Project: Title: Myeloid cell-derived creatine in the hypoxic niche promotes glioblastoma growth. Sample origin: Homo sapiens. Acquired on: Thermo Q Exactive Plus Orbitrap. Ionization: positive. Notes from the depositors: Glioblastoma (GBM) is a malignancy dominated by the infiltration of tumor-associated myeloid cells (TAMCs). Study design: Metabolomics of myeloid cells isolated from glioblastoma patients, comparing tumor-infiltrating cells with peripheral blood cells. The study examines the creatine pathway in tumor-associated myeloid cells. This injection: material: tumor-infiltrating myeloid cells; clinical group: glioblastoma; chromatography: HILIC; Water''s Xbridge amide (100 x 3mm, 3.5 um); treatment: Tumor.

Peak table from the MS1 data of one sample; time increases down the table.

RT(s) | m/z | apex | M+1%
524 | 80.0369 | 2.2e4 | -
524 | 247.2169 | 1.9e4 | -
526 | 128.9534 | 7.3e4 | -
526 | 230.1398 | 3.5e4 | -
526 | 282.1195 | 3.4e4 | -
526 | 444.3317 | 2.9e4 | -
526 | 329.0065 | 2.7e4 | -
526 | 174.1278 | 2.5e4 | -
526 | 185.1284 | 2.1e4 | -
526 | 178.8734 | 1.8e4 | -
528 | 141.0658 | 2.7e5 | -
528 | 188.1281 | 1.7e5 | -
528 | 246.2063 | 1.3e5 | -
528 | 83.0577 | 6.1e4 | -
528 | 118.1225 | 4.5e4 | -
528 | 62.9819 | 4.1e4 | -
528 | 125.1073 | 3.3e4 | -
528 | 179.9943 | 2.6e4 | -
528 | 208.0809 | 2.4e4 | -
528 | 73.0760 | 2.3e4 | -
528 | 282.0135 | 2.2e4 | -
528 | 163.9719 | 2.0e4 | -
530 | 185.0494 | 3.1e4 | -
530 | 181.9829 | 2.9e4 | -
530 | 325.0189 | 2.7e4 | -
530 | 60.0576 | 2.2e4 | -
530 | 337.1425 | 2.1e4 | -
530 | 183.1239 | 1.7e4 | -
530 | 104.0083 | 1.7e4 | -
532 | 164.1281 | 7.8e4 | -
532 | 388.2537 | 7.0e4 | -
532 | 217.1045 | 7.0e4 | -
532 | 180.0443 | 2.8e4 | -
532 | 96.0443 | 2.7e4 | -
532 | 100.0392 | 2.6e4 | -
534 | 417.1977 | 1.2e5 | -
534 | 77.0709 | 9.0e4 | -
534 | 236.9770 | 4.9e4 | -
534 | 235.9691 | 4.0e4 | -
534 | 155.1542 | 3.9e4 | -
534 | 310.9093 | 3.8e4 | -
534 | 167.0815 | 3.7e4 | -
534 | 168.0767 | 2.9e4 | -
534 | 155.0814 | 2.9e4 | -
534 | 278.1963 | 1.8e4 | -
536 | 162.1124 | 2.1e5 | -
536 | 137.0709 | 1.7e5 | -
536 | 216.1706 | 4.4e4 | -
536 | 302.2435 | 3.1e4 | -
538 | 398.2410 | 5.3e4 | -
538 | 130.1590 | 4.7e4 | -
538 | 320.9363 | 2.4e4 | -
538 | 181.0325 | 2.3e4 | -
538 | 497.2355 | 2.2e4 | -
538 | 215.1575 | 2.1e4 | -
538 | 218.8598 | 1.7e4 | -
540 | 111.0552 | 3.0e4 | -
540 | 520.3324 | 2.6e4 | -
540 | 93.0447 | 2.4e4 | -
540 | 178.9248 | 2.0e4 | -
540 | 136.9143 | 1.9e4 | -
540 | 258.2175 | 1.9e4 | -
540 | 302.9705 | 1.7e4 | -
540 | 158.1004 | 1.5e4 | -
542 | 252.0777 | 1.4e5 | -
542 | 131.1179 | 1.0e5 | -
542 | 346.3312 | 8.7e4 | -
542 | 186.1058 | 5.5e4 | -
542 | 269.1074 | 4.9e4 | -
542 | 170.8542 | 4.3e4 | -
542 | 336.9104 | 3.2e4 | -
542 | 138.0549 | 2.7e4 | -
542 | 165.0432 | 2.6e4 | -
542 | 214.8360 | 2.4e4 | -
542 | 154.8803 | 2.3e4 | -
542 | 127.0501 | 1.9e4 | -
544 | 285.2172 | 2.1e5 | -
544 | 268.0516 | 1.1e5 | -
544 | 476.3061 | 3.5e4 | -
544 | 288.1487 | 3.0e4 | -
544 | 164.1393 | 2.8e4 | -
544 | 159.1685 | 2.3e4 | -
544 | 170.0811 | 2.0e4 | -
544 | 122.0270 | 1.9e4 | -
544 | 144.0477 | 1.9e4 | -
544 | 304.0063 | 1.5e4 | -
546 | 155.1178 | 3.5e4 | -
546 | 229.1412 | 1.8e4 | -
546 | 156.1132 | 1.6e4 | -
548 | 271.2016 | 5.9e4 | -
548 | 273.1208 | 3.6e4 | -
548 | 132.0967 | 2.4e4 | -
548 | 274.2379 | 1.7e4 | -
548 | 160.1807 | 1.7e4 | -
548 | 102.0662 | 1.6e4 | -
548 | 349.1824 | 1.3e4 | -
550 | 106.9715 | 3.5e4 | -
550 | 88.1120 | 3.4e4 | -
550 | 446.2362 | 3.1e4 | -
550 | 228.2321 | 3.0e4 | -
550 | 156.8774 | 2.5e4 | -
550 | 179.0637 | 2.5e4 | -
550 | 92.0591 | 2.2e4 | -
550 | 177.0876 | 2.0e4 | -
550 | 151.1229 | 1.7e4 | -
550 | 301.2047 | 1.7e4 | -
550 | 146.0600 | 1.6e4 | -
550 | 188.8254 | 1.4e4 | -
552 | 241.1545 | 2.0e5 | 17
552 | 308.0909 | 5.6e4 | -
552 | 208.0816 | 2.1e4 | -
552 | 265.2123 | 1.7e4 | -
552 | 422.1952 | 1.6e4 | -
552 | 240.9308 | 1.4e4 | -
554 | 83.0580 | 8.0e4 | -
554 | 83.0630 | 6.5e4 | -
554 | 161.0920 | 3.7e4 | -
554 | 238.9332 | 2.6e4 | -
554 | 200.1644 | 2.5e4 | -
554 | 166.0477 | 2.2e4 | -
554 | 184.0733 | 2.1e4 | -
554 | 244.0665 | 1.7e4 | -
554 | 281.0296 | 1.5e4 | -
554 | 83.0806 | 1.3e4 | -
556 | 275.1600 | 2.6e4 | -
556 | 75.0634 | 2.4e4 | -
556 | 197.1284 | 2.3e4 | -
556 | 83.0336 | 1.4e4 | -
558 | 185.1283 | 2.3e4 | -
558 | 159.0916 | 1.9e4 | -
558 | 180.0443 | 1.8e4 | -
558 | 142.1227 | 1.7e4 | -
558 | 520.3320 | 1.6e4 | -
558 | 106.0525 | 1.5e4 | -
558 | 87.0552 | 1.5e4 | -
558 | 179.1178 | 1.3e4 | -
558 | 403.0814 | 1.3e4 | -
558 | 200.1837 | 1.2e4 | -
560 | 192.1229 | 6.5e4 | -
560 | 165.1022 | 2.6e4 | -
560 | 247.1288 | 2.6e4 | -
560 | 189.1231 | 2.5e4 | -
560 | 167.0927 | 2.4e4 | -
562 | 286.2488 | 1.4e5 | -
562 | 176.1281 | 8.2e4 | -
562 | 99.0552 | 3.1e4 | -
562 | 218.8599 | 2.1e4 | -
564 | 158.1539 | 3.4e5 | 12
564 | 432.2799 | 4.8e4 | -
564 | 67.0292 | 2.5e4 | -
564 | 60.0810 | 2.0e4 | -
564 | 80.0324 | 1.5e4 | -
564 | 125.0903 | 1.3e4 | -
566 | 110.0270 | 3.9e5 | -
566 | 83.0578 | 6.9e4 | -
566 | 143.0814 | 4.7e4 | -
566 | 228.0730 | 1.8e4 | -
568 | 203.1390 | 1.8e5 | -
568 | 230.2477 | 3.0e4 | -
568 | 83.0653 | 2.1e4 | -
568 | 129.0740 | 1.6e4 | -
570 | 144.9274 | 2.0e5 | -
570 | 112.0228 | 3.8e4 | -
570 | 200.8937 | 3.5e4 | -
570 | 164.0818 | 1.7e4 | -
572 | 132.0655 | 2.4e5 | -
572 | 170.1287 | 6.8e4 | -
572 | 234.8339 | 4.7e4 | -
572 | 126.1026 | 3.5e4 | -
572 | 110.0600 | 3.2e4 | -
574 | 152.8881 | 5.0e4 | -
574 | 154.8853 | 2.6e4 | -
574 | 86.0712 | 2.2e4 | -
576 | 122.9453 | 2.3e5 | -
576 | 203.2230 | 2.2e5 | -
576 | 62.0602 | 1.0e5 | -
576 | 367.1495 | 9.0e4 | -
576 | 260.8576 | 8.6e4 | -
578 | 277.1047 | 1.6e5 | -
578 | 154.0586 | 7.6e4 | -
578 | 298.8133 | 5.1e4 | -
580 | 165.9666 | 4.0e5 | -
580 | 60.0446 | 3.4e5 | -
580 | 168.8620 | 3.2e5 | -
580 | 172.0307 | 2.6e5 | -
580 | 152.0220 | 2.1e5 | -
580 | 340.8296 | 1.1e5 | -
580 | 789.4641 | 8.6e4 | -
580 | 536.7645 | 8.3e4 | -
580 | 223.9988 | 8.2e4 | -
580 | 263.9436 | 7.6e4 | -
580 | 121.9695 | 5.0e4 | -
582 | 136.9446 | 4.0e5 | -
582 | 294.9291 | 3.5e5 | 22
582 | 232.8416 | 2.3e5 | -
582 | 79.9870 | 2.2e5 | -
582 | 279.9527 | 2.1e5 | -
582 | 376.7874 | 2.0e5 | -
582 | 363.0287 | 1.8e5 | -
582 | 534.8051 | 1.8e5 | -
